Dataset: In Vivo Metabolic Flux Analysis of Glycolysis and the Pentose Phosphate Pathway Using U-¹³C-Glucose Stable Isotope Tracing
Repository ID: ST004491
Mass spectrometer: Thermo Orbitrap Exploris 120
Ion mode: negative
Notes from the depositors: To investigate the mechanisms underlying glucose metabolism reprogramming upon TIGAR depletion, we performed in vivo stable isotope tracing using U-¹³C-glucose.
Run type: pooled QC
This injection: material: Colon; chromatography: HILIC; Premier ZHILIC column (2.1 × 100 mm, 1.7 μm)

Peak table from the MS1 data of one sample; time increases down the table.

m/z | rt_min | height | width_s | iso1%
262.039 | 5.32 | 2.8e5 | 2 | -
315.081 | 5.33 | 1.4e6 | 2 | -
245.971 | 5.33 | 1.4e6 | 2 | -
620.101 | 5.33 | 1.4e6 | 3 | 28
262.985 | 5.33 | 1.1e6 | 2 | -
936.147 | 5.33 | 1.0e6 | 2 | 49
426.987 | 5.33 | 9.7e5 | 3 | -
168.028 | 5.33 | 6.8e5 | 3 | -
556.083 | 5.33 | 5.8e5 | 2 | -
331.008 | 5.33 | 4.5e5 | 2 | -
184.971 | 5.33 | 4.4e5 | 2 | -
371.999 | 5.33 | 3.1e5 | 1 | -
241.012 | 5.33 | 1.5e6 | 3 | -
363.038 | 5.33 | 6.6e5 | 2 | -
227.961 | 5.33 | 4.5e5 | 2 | -
477.008 | 5.33 | 2.0e6 | 2 | -
585.039 | 5.33 | 1.2e6 | 2 | -
442.073 | 5.33 | 9.4e5 | 2 | -
407.012 | 5.33 | 6.5e5 | 2 | -
476.011 | 5.33 | 5.3e5 | 2 | -
569.065 | 5.34 | 2.0e6 | 2 | 18
606.830 | 5.34 | 3.3e5 | 3 | -
541.118 | 5.34 | 1.4e6 | 2 | -
290.034 | 5.34 | 1.4e6 | 6 | -
336.001 | 5.34 | 1.2e6 | 4 | -
843.111 | 5.34 | 1.2e6 | 2 | -
335.003 | 5.34 | 1.1e6 | 3 | -
878.047 | 5.34 | 1.0e6 | 2 | 45
751.055 | 5.34 | 5.5e5 | 2 | -
99.009 | 5.34 | 4.7e5 | 14 | -
272.734 | 5.34 | 4.1e5 | 3 | -
336.999 | 5.34 | 4.1e5 | 2 | -
273.344 | 5.34 | 3.7e5 | 3 | -
201.071 | 5.35 | 1.5e6 | 3 | -
74.025 | 5.35 | 3.8e5 | 9 | -
750.056 | 5.35 | 3.5e5 | 1 | -
582.144 | 5.35 | 3.2e5 | 2 | -
314.019 | 5.35 | 2.4e6 | 6 | -
111.009 | 5.35 | 2.4e6 | 11 | -
133.014 | 5.35 | 2.1e6 | 6 | -
370.969 | 5.35 | 1.8e6 | 2 | -
89.024 | 5.35 | 1.6e6 | 12 | -
307.115 | 5.35 | 7.9e5 | 5 | -
737.039 | 5.35 | 7.3e5 | 1 | -
159.030 | 5.35 | 6.6e5 | 3 | -
461.995 | 5.35 | 5.7e5 | 2 | -
408.976 | 5.35 | 4.6e5 | 4 | -
715.994 | 5.35 | 3.7e5 | 2 | -
578.124 | 5.35 | 3.3e5 | 4 | -
462.993 | 5.36 | 1.4e6 | 2 | -
75.009 | 5.36 | 1.2e6 | 4 | -
158.939 | 5.36 | 7.6e5 | 3 | -
777.207 | 5.36 | 6.8e5 | 3 | -
444.032 | 5.36 | 5.5e5 | 2 | -
135.030 | 5.36 | 5.1e5 | 4 | -
543.133 | 5.36 | 4.7e5 | 2 | -
736.041 | 5.36 | 4.4e5 | 2 | -
163.025 | 5.36 | 3.8e5 | 2 | -
596.031 | 5.36 | 3.7e5 | 2 | -
428.057 | 5.36 | 8.9e5 | 2 | -
595.033 | 5.36 | 3.6e5 | 2 | -
608.150 | 5.36 | 3.6e5 | 4 | -
101.934 | 5.36 | 2.9e5 | 6 | -
71.014 | 5.37 | 1.5e6 | 2 | -
143.976 | 5.37 | 1.3e6 | 1 | -
231.955 | 5.37 | 6.0e5 | 1 | -
343.019 | 5.37 | 3.4e5 | 4 | -
124.007 | 5.37 | 2.6e5 | 1 | -
231.062 | 5.37 | 2.5e6 | 2 | 10
114.020 | 5.37 | 1.6e6 | 3 | -
288.888 | 5.37 | 1.1e6 | 4 | 16
269.088 | 5.37 | 5.3e5 | 2 | -
111.009 | 5.38 | 2.5e6 | 2 | -
320.987 | 5.38 | 2.3e6 | 4 | 11
193.035 | 5.38 | 1.1e6 | 4 | 9
510.942 | 5.38 | 4.6e5 | 3 | -
406.002 | 5.38 | 3.9e5 | 4 | -
357.983 | 5.38 | 3.0e5 | 3 | -
524.958 | 5.38 | 2.9e5 | 2 | -
287.050 | 5.38 | 1.4e6 | 3 | 10
147.030 | 5.38 | 1.3e6 | 3 | 7
178.884 | 5.38 | 1.1e6 | 2 | -
115.921 | 5.38 | 1.1e6 | 3 | -
225.099 | 5.38 | 4.2e5 | 2 | -
84.939 | 5.38 | 3.7e5 | 3 | -
113.024 | 5.38 | 3.3e5 | 4 | -
116.035 | 5.38 | 2.7e5 | 2 | -
194.906 | 5.38 | 2.1e6 | 2 | -
125.965 | 5.38 | 1.3e6 | 3 | -
143.976 | 5.38 | 1.3e6 | 2 | -
343.967 | 5.38 | 5.8e5 | 3 | -
342.969 | 5.38 | 4.8e5 | 3 | -
99.926 | 5.38 | 3.5e5 | 6 | -
511.940 | 5.38 | 3.1e5 | 3 | 39
303.024 | 5.38 | 2.9e5 | 3 | -
247.971 | 5.39 | 2.0e6 | 8 | 9
362.994 | 5.39 | 3.8e5 | 5 | 14
328.059 | 5.39 | 3.1e5 | 4 | -
272.054 | 5.39 | 3.4e5 | 3 | -
272.883 | 5.39 | 3.1e5 | 4 | -
359.941 | 5.39 | 3.0e5 | 3 | -
179.056 | 5.40 | 7.9e5 | 4 | -
243.062 | 5.40 | 1.3e6 | 2 | 12
71.014 | 5.40 | 1.1e6 | 4 | -
274.104 | 5.40 | 9.4e5 | 3 | 15
265.083 | 5.40 | 3.5e5 | 2 | -
275.089 | 5.40 | 2.7e5 | 2 | -
194.906 | 5.41 | 2.4e6 | 3 | -
614.124 | 5.41 | 1.8e6 | 3 | 23
188.056 | 5.41 | 3.5e5 | 1 | -
195.906 | 5.41 | 3.5e5 | 6 | -
312.942 | 5.41 | 3.3e5 | 3 | -
195.006 | 5.41 | 3.2e5 | 2 | -
116.929 | 5.41 | 1.4e6 | 2 | -
636.199 | 5.41 | 6.9e5 | 3 | 27
134.895 | 5.41 | 4.3e5 | 3 | -
257.078 | 5.41 | 3.3e5 | 2 | 15
200.056 | 5.42 | 1.9e6 | 2 | 9
156.067 | 5.42 | 3.5e5 | 2 | -
341.109 | 5.42 | 2.8e5 | 2 | -
231.099 | 5.43 | 3.2e5 | 2 | -
425.569 | 5.43 | 3.0e5 | 3 | 35
548.059 | 5.43 | 9.2e5 | 2 | 20
504.077 | 5.43 | 8.0e5 | 2 | 16
147.030 | 5.43 | 6.4e5 | 2 | -
193.035 | 5.43 | 6.4e5 | 2 | -
377.114 | 5.43 | 5.4e5 | 3 | 17
827.198 | 5.43 | 4.5e5 | 2 | 41
116.929 | 5.43 | 1.4e6 | 1 | -
111.009 | 5.43 | 1.0e6 | 2 | -
105.019 | 5.43 | 8.6e5 | 2 | -
382.995 | 5.43 | 5.6e5 | 2 | -
512.983 | 5.43 | 4.9e5 | 3 | 29
478.048 | 5.43 | 3.9e5 | 3 | 16
146.046 | 5.44 | 1.5e6 | 5 | -
174.041 | 5.44 | 8.6e5 | 1 | -
401.006 | 5.44 | 7.8e5 | 3 | 11
515.056 | 5.44 | 6.9e5 | 2 | 18
420.959 | 5.44 | 5.3e5 | 2 | 14
500.931 | 5.44 | 4.5e5 | 2 | 20
630.112 | 5.44 | 4.4e5 | 2 | 27
511.986 | 5.44 | 3.9e5 | 3 | -
669.046 | 5.44 | 3.8e5 | 2 | 18
178.884 | 5.44 | 3.7e5 | 2 | -
324.026 | 5.44 | 3.4e5 | 2 | -
439.967 | 5.44 | 3.0e5 | 2 | -
71.896 | 5.44 | 2.8e5 | 2 | -
194.906 | 5.44 | 1.7e6 | 2 | -
360.984 | 5.44 | 3.1e5 | 3 | -
128.035 | 5.45 | 2.7e6 | 2 | 6
170.046 | 5.45 | 1.9e6 | 2 | 10
253.050 | 5.45 | 8.1e5 | 2 | 8
144.067 | 5.45 | 7.3e5 | 2 | 11
191.984 | 5.45 | 4.1e5 | 13 | -
287.982 | 5.45 | 2.7e6 | 2 | 5
259.013 | 5.45 | 2.6e6 | 2 | 6
234.976 | 5.45 | 1.6e6 | 4 | -
133.014 | 5.45 | 1.0e6 | 4 | -
345.010 | 5.45 | 5.6e5 | 3 | -
333.059 | 5.45 | 3.4e5 | 2 | -
239.034 | 5.46 | 7.8e5 | 3 | 7
334.126 | 5.46 | 7.2e5 | 5 | 15
304.115 | 5.46 | 4.9e5 | 2 | 14
217.003 | 5.47 | 6.5e5 | 20 | -
351.120 | 5.47 | 2.7e5 | 3 | 26
112.040 | 5.47 | 5.7e5 | 1 | 9
274.966 | 5.47 | 4.4e5 | 2 | 26
156.030 | 5.48 | 2.3e6 | 2 | 9
115.004 | 5.48 | 2.2e6 | 2 | -
141.017 | 5.48 | 6.6e5 | 2 | -
115.004 | 5.49 | 1.8e6 | 2 | -
182.043 | 5.50 | 3.5e5 | 2 | -
160.062 | 5.50 | 2.1e6 | 2 | 9
234.976 | 5.50 | 2.0e6 | 7 | -
194.906 | 5.50 | 1.8e6 | 1 | -
382.100 | 5.51 | 1.0e6 | 2 | 20
116.929 | 5.51 | 2.6e6 | 5 | -
133.014 | 5.51 | 1.0e6 | 1 | -
337.078 | 5.51 | 9.5e5 | 3 | 15
146.046 | 5.51 | 6.4e5 | 2 | -
195.051 | 5.51 | 5.1e5 | 2 | 8
141.017 | 5.52 | 6.8e5 | 2 | -
134.895 | 5.52 | 5.6e5 | 7 | -
179.056 | 5.52 | 4.7e5 | 18 | -
195.906 | 5.52 | 3.6e5 | 2 | 13
117.929 | 5.52 | 3.1e5 | 5 | 8
323.146 | 5.52 | 3.6e5 | 4 | -
333.059 | 5.52 | 3.0e5 | 2 | -
78.959 | 5.53 | 1.4e6 | 1 | -
200.950 | 5.53 | 7.6e5 | 2 | 9
132.030 | 5.53 | 8.8e5 | 2 | -
422.954 | 5.53 | 3.4e5 | 2 | -
156.960 | 5.53 | 2.8e5 | 2 | -
663.048 | 5.54 | 1.7e6 | 2 | 23
348.909 | 5.54 | 1.2e6 | 2 | 16
628.056 | 5.54 | 1.1e6 | 3 | -
509.091 | 5.54 | 3.4e5 | 2 | -
495.042 | 5.54 | 3.2e5 | 2 | -
391.033 | 5.54 | 2.0e6 | 2 | -
409.043 | 5.54 | 1.5e6 | 4 | 15
234.911 | 5.54 | 8.5e5 | 3 | -
644.031 | 5.54 | 6.1e5 | 3 | 19
634.534 | 5.54 | 6.0e5 | 2 | 52
390.036 | 5.54 | 4.1e5 | 4 | -
212.963 | 5.54 | 3.8e5 | 3 | -
662.992 | 5.54 | 3.4e5 | 3 | 55
217.016 | 5.54 | 3.2e5 | 3 | -
258.038 | 5.55 | 1.4e6 | 3 | 9
800.070 | 5.55 | 7.6e5 | 2 | 28
203.087 | 5.55 | 7.3e5 | 1 | -
111.020 | 5.55 | 5.8e5 | 3 | -
197.895 | 5.55 | 5.6e5 | 5 | 20
363.033 | 5.55 | 3.9e5 | 3 | -
816.044 | 5.55 | 3.4e5 | 2 | -
384.977 | 5.55 | 3.4e5 | 2 | -
74.033 | 5.55 | 3.2e5 | 1 | -
661.994 | 5.55 | 3.1e5 | 3 | -
365.002 | 5.55 | 3.0e5 | 2 | -
287.945 | 5.55 | 3.0e5 | 3 | -
366.966 | 5.55 | 1.7e6 | 2 | 6
265.148 | 5.55 | 1.1e6 | 5 | 13
402.987 | 5.55 | 5.5e5 | 2 | -
298.024 | 5.55 | 4.9e5 | 7 | -
437.162 | 5.55 | 4.3e5 | 2 | -
563.069 | 5.55 | 4.2e5 | 2 | -
408.047 | 5.55 | 4.0e5 | 4 | -
634.035 | 5.55 | 3.3e5 | 2 | -
835.006 | 5.55 | 3.3e5 | 2 | -
152.996 | 5.55 | 2.7e5 | 2 | -
202.079 | 5.56 | 2.3e6 | 3 | 15
302.534 | 5.56 | 2.1e6 | 2 | 25
402.995 | 5.56 | 1.9e6 | 1 | 11
178.884 | 5.56 | 1.7e6 | 5 | -
268.937 | 5.56 | 1.6e6 | 2 | 7
706.000 | 5.56 | 1.5e6 | 2 | 32
328.937 | 5.56 | 1.2e6 | 3 | 14
303.049 | 5.56 | 7.6e5 | 2 | -
250.973 | 5.56 | 7.5e5 | 3 | -
494.047 | 5.56 | 6.3e5 | 2 | -
612.094 | 5.56 | 4.9e5 | 2 | -
738.116 | 5.56 | 4.9e5 | 2 | -
374.086 | 5.56 | 4.4e5 | 2 | -
194.900 | 5.56 | 4.3e5 | 4 | -
151.520 | 5.56 | 4.2e5 | 2 | -
134.047 | 5.56 | 3.5e5 | 16 | -
392.036 | 5.56 | 2.7e5 | 3 | -
401.025 | 5.56 | 2.4e6 | 2 | 9
211.001 | 5.56 | 1.3e6 | 2 | 12
201.071 | 5.56 | 6.8e5 | 3 | 20
253.050 | 5.56 | 4.2e5 | 3 | -
459.031 | 5.56 | 2.6e5 | 2 | -
172.010 | 5.56 | 1.4e6 | 1 | 14
954.121 | 5.56 | 9.5e5 | 2 | 50
272.930 | 5.56 | 9.3e5 | 3 | -
216.945 | 5.57 | 8.0e5 | 3 | -
135.030 | 5.57 | 3.5e5 | 3 | -
301.033 | 5.57 | 2.7e5 | 2 | -
577.059 | 5.57 | 8.4e5 | 2 | -
400.971 | 5.57 | 4.3e5 | 2 | -
165.040 | 5.57 | 3.4e5 | 4 | -
209.030 | 5.57 | 2.9e5 | 5 | -
290.034 | 5.57 | 2.8e5 | 5 | -
399.010 | 5.58 | 1.5e6 | 2 | 9
111.009 | 5.58 | 1.1e6 | 5 | -
314.019 | 5.58 | 1.0e6 | 3 | 11
364.950 | 5.58 | 8.6e5 | 2 | -
194.906 | 5.58 | 6.5e5 | 1 | -
348.037 | 5.58 | 5.1e5 | 3 | -
463.978 | 5.58 | 4.1e5 | 3 | -
242.034 | 5.58 | 4.0e5 | 2 | -
382.961 | 5.58 | 3.6e5 | 2 | -
717.069 | 5.58 | 3.4e5 | 2 | -
210.008 | 5.58 | 3.2e5 | 2 | -
1043.133 | 5.58 | 2.7e5 | 2 | -
248.957 | 5.59 | 1.3e6 | 2 | -
192.900 | 5.59 | 9.4e5 | 2 | -
369.022 | 5.59 | 6.0e5 | 3 | -
361.018 | 5.59 | 4.9e5 | 2 | 11
180.900 | 5.59 | 2.1e6 | 3 | -
446.965 | 5.59 | 1.5e6 | 3 | 17
269.916 | 5.59 | 1.4e6 | 2 | 18
380.945 | 5.59 | 1.4e6 | 2 | -
179.892 | 5.59 | 1.1e6 | 2 | -
398.955 | 5.59 | 1.0e6 | 2 | -
195.992 | 5.59 | 9.2e5 | 2 | -
152.002 | 5.59 | 8.9e5 | 2 | -
266.922 | 5.59 | 6.9e5 | 3 | -
472.063 | 5.59 | 6.0e5 | 2 | -
228.958 | 5.59 | 5.4e5 | 3 | -
220.895 | 5.59 | 3.4e5 | 3 | -
462.981 | 5.59 | 3.4e5 | 2 | -
250.905 | 5.59 | 3.1e5 | 3 | -
172.001 | 5.59 | 3.1e5 | 2 | -
648.096 | 5.60 | 7.6e5 | 2 | 25
197.903 | 5.60 | 3.6e5 | 3 | -
384.996 | 5.60 | 3.6e5 | 3 | -
341.999 | 5.60 | 3.1e5 | 2 | -
236.977 | 5.60 | 2.7e5 | 21 | -
752.132 | 5.60 | 6.2e5 | 2 | 27
131.035 | 5.60 | 5.5e5 | 2 | -
574.194 | 5.60 | 2.9e5 | 3 | 67
566.027 | 5.60 | 2.9e5 | 2 | -
766.108 | 5.61 | 1.7e6 | 3 | 24
117.020 | 5.61 | 1.6e6 | 1 | -
216.854 | 5.61 | 3.9e5 | 8 | -
399.974 | 5.61 | 2.3e6 | 2 | 8
116.929 | 5.61 | 1.7e6 | 4 | -
154.018 | 5.61 | 9.3e5 | 2 | -
217.980 | 5.61 | 8.9e5 | 2 | -
80.965 | 5.61 | 4.6e5 | 2 | -
481.050 | 5.61 | 1.7e6 | 2 | 17
239.962 | 5.61 | 1.0e6 | 2 | -
141.017 | 5.61 | 5.6e5 | 6 | -
255.936 | 5.61 | 3.4e5 | 2 | -
274.104 | 5.62 | 6.3e5 | 2 | 11
174.041 | 5.62 | 6.1e5 | 2 | -
254.991 | 5.62 | 4.3e5 | 2 | -
530.068 | 5.62 | 3.6e5 | 2 | 14
236.971 | 5.62 | 9.2e5 | 19 | -
191.984 | 5.62 | 4.6e5 | 8 | -
128.035 | 5.62 | 4.5e5 | 3 | -
426.013 | 5.62 | 3.8e5 | 3 | -
337.056 | 5.63 | 6.2e5 | 2 | 11
246.955 | 5.63 | 3.9e5 | 4 | -
313.044 | 5.63 | 3.0e5 | 2 | 14
251.004 | 5.63 | 2.6e5 | 3 | -
184.955 | 5.63 | 5.3e5 | 3 | -
89.024 | 5.64 | 1.2e6 | 9 | -
101.024 | 5.64 | 5.6e5 | 3 | 5
75.009 | 5.65 | 1.1e6 | 3 | -
459.031 | 5.65 | 7.9e5 | 3 | 13
141.017 | 5.65 | 5.8e5 | 5 | -
429.058 | 5.65 | 5.8e5 | 2 | 12
270.968 | 5.65 | 4.4e5 | 3 | -
194.906 | 5.65 | 2.7e6 | 5 | -
117.929 | 5.65 | 2.7e5 | 6 | -
134.895 | 5.66 | 5.3e5 | 5 | -
116.929 | 5.66 | 2.2e6 | 3 | -
136.033 | 5.66 | 5.8e5 | 3 | -
195.906 | 5.66 | 4.1e5 | 4 | -
234.976 | 5.66 | 2.3e6 | 9 | -
160.025 | 5.66 | 3.1e5 | 3 | -
75.009 | 5.67 | 1.6e6 | 2 | -
563.078 | 5.67 | 1.0e6 | 1 | 17
437.034 | 5.67 | 6.3e5 | 1 | 15
667.126 | 5.67 | 6.1e5 | 1 | 14
172.955 | 5.67 | 3.5e5 | 3 | -
306.940 | 5.67 | 5.4e5 | 5 | -
577.094 | 5.68 | 1.5e6 | 1 | 23
85.029 | 5.68 | 1.1e6 | 2 | -
196.895 | 5.68 | 1.0e6 | 2 | -
103.004 | 5.68 | 7.3e5 | 2 | -
273.038 | 5.68 | 5.8e5 | 2 | -
359.966 | 5.68 | 5.0e5 | 3 | -
115.004 | 5.68 | 4.9e5 | 5 | -
178.884 | 5.68 | 4.6e5 | 2 | -
259.022 | 5.68 | 2.9e5 | 2 | -
133.014 | 5.68 | 2.5e6 | 2 | -
89.024 | 5.68 | 1.5e6 | 4 | -
413.025 | 5.68 | 1.0e6 | 2 | 17
451.049 | 5.68 | 8.8e5 | 2 | 22
769.053 | 5.68 | 5.8e5 | 2 | -
117.019 | 5.68 | 4.6e5 | 2 | -
180.900 | 5.68 | 3.9e5 | 3 | -
542.982 | 5.68 | 3.5e5 | 2 | -
375.070 | 5.68 | 3.0e5 | 3 | -
209.030 | 5.68 | 2.6e5 | 2 | -
633.120 | 5.69 | 1.8e6 | 2 | 24
490.072 | 5.69 | 1.7e6 | 2 | 24
249.048 | 5.69 | 1.2e6 | 3 | -
328.034 | 5.69 | 7.8e5 | 2 | 14
325.031 | 5.69 | 6.4e5 | 3 | 12
663.048 | 5.69 | 6.1e5 | 2 | 25
517.073 | 5.69 | 6.0e5 | 2 | 19
462.067 | 5.69 | 5.7e5 | 9 | -
779.178 | 5.69 | 4.9e5 | 1 | 49
322.994 | 5.69 | 3.7e5 | 2 | -
591.074 | 5.69 | 3.6e5 | 2 | -
348.973 | 5.69 | 2.9e5 | 3 | -
230.530 | 5.69 | 2.7e5 | 4 | -
493.082 | 5.69 | 1.4e6 | 2 | 11
75.009 | 5.69 | 1.2e6 | 2 | -
340.958 | 5.69 | 1.1e6 | 2 | 12
246.038 | 5.69 | 1.1e6 | 3 | -
753.079 | 5.69 | 1.1e6 | 2 | 32
544.084 | 5.69 | 8.1e5 | 2 | 19
415.041 | 5.69 | 7.7e5 | 2 | -
489.011 | 5.69 | 7.1e5 | 2 | 17
435.054 | 5.69 | 6.6e5 | 2 | 17
474.995 | 5.69 | 6.1e5 | 2 | 20
543.979 | 5.69 | 6.0e5 | 2 | 28
788.015 | 5.69 | 5.4e5 | 2 | 43
529.018 | 5.69 | 5.3e5 | 2 | -
1032.049 | 5.69 | 4.5e5 | 1 | 61
547.029 | 5.69 | 3.6e5 | 2 | -
997.114 | 5.69 | 3.1e5 | 2 | 21
173.009 | 5.69 | 3.0e5 | 3 | -
282.029 | 5.70 | 2.2e6 | 2 | 11
509.044 | 5.70 | 1.1e6 | 2 | 21
420.930 | 5.70 | 6.7e5 | 2 | -
